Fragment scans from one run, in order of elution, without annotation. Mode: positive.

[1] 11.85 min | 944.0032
big peaks (>20%) | 943.9975
mid-size peaks (5-20%) | 266.9326 / 338.9819 / 414.7487 / 422.7182 / 488.8719 / 493.9182 / 521.6230 / 608.4971 / 659.9357 / 770.5715 / 810.3155 / 917.4963 / 922.0150

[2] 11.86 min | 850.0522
big peaks (>20%) | 808.0000 / 850.0512
mid-size peaks (5-20%) | 155.9862 / 171.9955 / 319.9262 / 480.9906 / 563.9628 / 583.9610 / 675.9676 / 676.9827 / 809.0115 / 809.0654
small peaks (<5%) | 245.9394 / 370.9834

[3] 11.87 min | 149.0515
big peaks (>20%) | 105.0330
mid-size peaks (5-20%) | 77.0394 / 97.0057 / 113.9613 / 122.0303 / 123.0715 / 135.1050 / 140.9435

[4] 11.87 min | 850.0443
big peaks (>20%) | 807.9982 / 809.0030 / 850.0532
mid-size peaks (5-20%) | 83.0205 / 247.9345 / 360.8488 / 403.9636 / 543.9554 / 576.2711 / 586.9817 / 651.0040 / 675.9655 / 676.9711 / 832.4906

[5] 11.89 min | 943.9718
big peaks (>20%) | 172.1301 / 224.0017 / 454.0198 / 500.7744 / 527.7200 / 563.7415 / 601.7382 / 629.2444 / 744.8604 / 751.5297 / 816.6112 / 819.0693 / 835.7206 / 901.7936

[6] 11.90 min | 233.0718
big peaks (>20%) | 233.0744
mid-size peaks (5-20%) | 105.0301 / 168.9238 / 169.9484 / 187.0302 / 210.9354 / 218.0664 / 229.9247
small peaks (<5%) | 106.0355 / 116.9622 / 133.0089 / 145.9702 / 151.9845 / 215.0100

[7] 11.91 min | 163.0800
big peaks (>20%) | 95.0537 / 105.0348 / 116.9693 / 139.9872
mid-size peaks (5-20%) | 91.0490 / 117.0510 / 119.9758

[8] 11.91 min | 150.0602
big peaks (>20%) | 105.0324 / 120.0771 / 123.0826 / 135.1024 / 137.0412 / 150.0621
mid-size peaks (5-20%) | 92.0575 / 95.0457 / 122.0213 / 124.0818 / 126.9667 / 127.9713 / 128.0182 / 132.0021

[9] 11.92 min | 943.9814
big peaks (>20%) | 943.9910
mid-size peaks (5-20%) | 163.0695 / 300.8768 / 308.9345 / 586.2578 / 638.2067 / 706.5662 / 802.8741 / 839.3516 / 856.1616 / 860.8316 / 901.9952 / 902.8640 / 923.9825

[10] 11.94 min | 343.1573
big peaks (>20%) | 163.0747
mid-size peaks (5-20%) | 105.0330 / 164.0774
small peaks (<5%) | 95.0884 / 106.0370 / 149.0639 / 215.0266 / 241.9196 / 256.9102 / 283.0214 / 315.8267

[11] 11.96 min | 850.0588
big peaks (>20%) | 807.9985 / 850.0576
mid-size peaks (5-20%) | 248.9158 / 256.9690 / 257.9344 / 299.9218 / 543.9564 / 563.9739 / 675.9823 / 759.8948 / 782.6422 / 808.9998 / 810.0161
small peaks (<5%) | 708.6863

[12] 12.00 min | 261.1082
big peaks (>20%) | 261.1120
mid-size peaks (5-20%) | 155.9738 / 183.0978 / 192.9142 / 205.0036 / 205.1368 / 226.1291 / 227.9152 / 237.9420 / 238.9281 / 239.0269

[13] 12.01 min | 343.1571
big peaks (>20%) | 105.0318 / 163.0744
mid-size peaks (5-20%) | 164.0759
small peaks (<5%) | 305.1998 / 317.3847

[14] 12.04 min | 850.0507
big peaks (>20%) | 808.0008 / 850.0485
mid-size peaks (5-20%) | 234.9680 / 245.9380 / 431.9431 / 471.9690 / 809.0127
small peaks (<5%) | 272.9748 / 337.1095 / 523.9411 / 563.9584 / 572.7449 / 675.9769 / 807.8135

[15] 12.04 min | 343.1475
big peaks (>20%) | 105.0332 / 163.0732 / 164.0771
mid-size peaks (5-20%) | 106.0367 / 111.1190 / 163.0377 / 169.1042
small peaks (<5%) | 110.0935 / 160.9942 / 263.9543 / 288.8331 / 294.8915 / 321.3733

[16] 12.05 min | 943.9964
big peaks (>20%) | 943.9922
mid-size peaks (5-20%) | 83.0240 / 249.1112 / 308.9207 / 390.9775 / 411.0114 / 415.1966 / 481.8013 / 562.7883 / 609.7831 / 718.4038 / 857.9659 / 861.1268 / 934.0834

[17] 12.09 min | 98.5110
big peaks (>20%) | 87.0043 / 96.0084
mid-size peaks (5-20%) | 74.9534 / 88.0233 / 90.9461

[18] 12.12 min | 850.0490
big peaks (>20%) | 808.0043 / 850.0443
mid-size peaks (5-20%) | 230.9308 / 253.0142 / 319.9187 / 319.9420 / 338.9354 / 451.9643 / 564.0013 / 583.9627 / 675.9955 / 687.7021 / 735.3400 / 808.9974

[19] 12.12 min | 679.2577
big peaks (>20%) | 337.1057 / 365.1366 / 366.1348
mid-size peaks (5-20%) | 105.0316 / 115.0304 / 179.1061 / 234.8286 / 338.1058 / 342.2794 / 408.0185 / 453.9518 / 472.8352 / 561.7319 / 644.7156

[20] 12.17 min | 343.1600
big peaks (>20%) | 105.0318 / 163.0744 / 164.0801
mid-size peaks (5-20%) | 132.9964 / 145.1012 / 282.9422 / 300.8845 / 318.7867
small peaks (<5%) | 85.9440 / 105.0714 / 131.9255 / 165.0834 / 247.0077 / 287.0180

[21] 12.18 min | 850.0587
big peaks (>20%) | 808.0002
mid-size peaks (5-20%) | 543.9561 / 675.9906 / 808.9945
small peaks (<5%) | 173.9923 / 226.9615 / 250.9157 / 359.9373 / 416.8752 / 432.9346 / 561.1484 / 638.9686 / 640.9097 / 767.8151

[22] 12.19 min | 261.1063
big peaks (>20%) | 261.1075
mid-size peaks (5-20%) | 175.0424 / 189.9520 / 193.0128 / 219.9412 / 228.1255 / 237.9424 / 245.1447

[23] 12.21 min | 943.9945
big peaks (>20%) | 943.9891
mid-size peaks (5-20%) | 149.0629 / 365.1404 / 443.0838 / 522.6763 / 552.7285 / 596.3496 / 641.7042 / 693.2296 / 721.2120 / 722.8414 / 781.6841 / 798.5690 / 921.9883

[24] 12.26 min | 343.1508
big peaks (>20%) | 163.0755
mid-size peaks (5-20%) | 105.0329 / 106.0347 / 149.0598 / 164.0758 / 227.1690 / 239.0090 / 244.8875 / 287.1275
small peaks (<5%) | 141.0597 / 218.9786 / 219.8631 / 281.9868 / 305.1524

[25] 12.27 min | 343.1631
big peaks (>20%) | 105.0331 / 163.0742
mid-size peaks (5-20%) | 164.0779 / 214.9899
small peaks (<5%) | 105.0067 / 127.9907 / 173.0130 / 197.0079 / 215.0272 / 239.0026 / 256.9997 / 308.0602 / 316.1757 / 322.8704

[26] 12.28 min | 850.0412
big peaks (>20%) | 808.0047 / 808.9964
mid-size peaks (5-20%) | 337.1020 / 370.9931 / 468.8755 / 526.9608 / 564.9501 / 583.9658 / 631.6351 / 635.9705 / 675.9861 / 676.9778 / 807.9128 / 809.9966

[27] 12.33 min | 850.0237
big peaks (>20%) | 807.9998
mid-size peaks (5-20%) | 245.9381 / 563.9629 / 594.8925 / 675.9742 / 809.0012 / 809.9888
small peaks (<5%) | 185.9495 / 298.8427 / 319.9354 / 572.1385 / 693.9890 / 787.2842 / 834.0104

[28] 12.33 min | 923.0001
big peaks (>20%) | 247.9330 / 321.9296 / 453.9496 / 565.9613 / 677.9768 / 789.9908
mid-size peaks (5-20%) | 250.9117 / 299.9261 / 319.9319 / 433.9413 / 545.9569 / 657.9708 / 678.9763 / 790.9963

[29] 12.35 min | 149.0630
big peaks (>20%) | 105.0338
mid-size peaks (5-20%) | 89.0655 / 126.9733 / 128.0175 / 130.0054 / 131.0435 / 137.0289 / 146.0281

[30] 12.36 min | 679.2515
big peaks (>20%) | 337.1040 / 365.1368
mid-size peaks (5-20%) | 201.0024 / 209.0800 / 217.0586 / 311.0635 / 338.1107 / 339.1180 / 366.0004 / 366.1425 / 367.0694 / 367.1388 / 520.9043 / 647.0159

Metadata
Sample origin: Homo sapiens
Mass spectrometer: maXis
Material: feces
Study: Danone fermentation study
Accession: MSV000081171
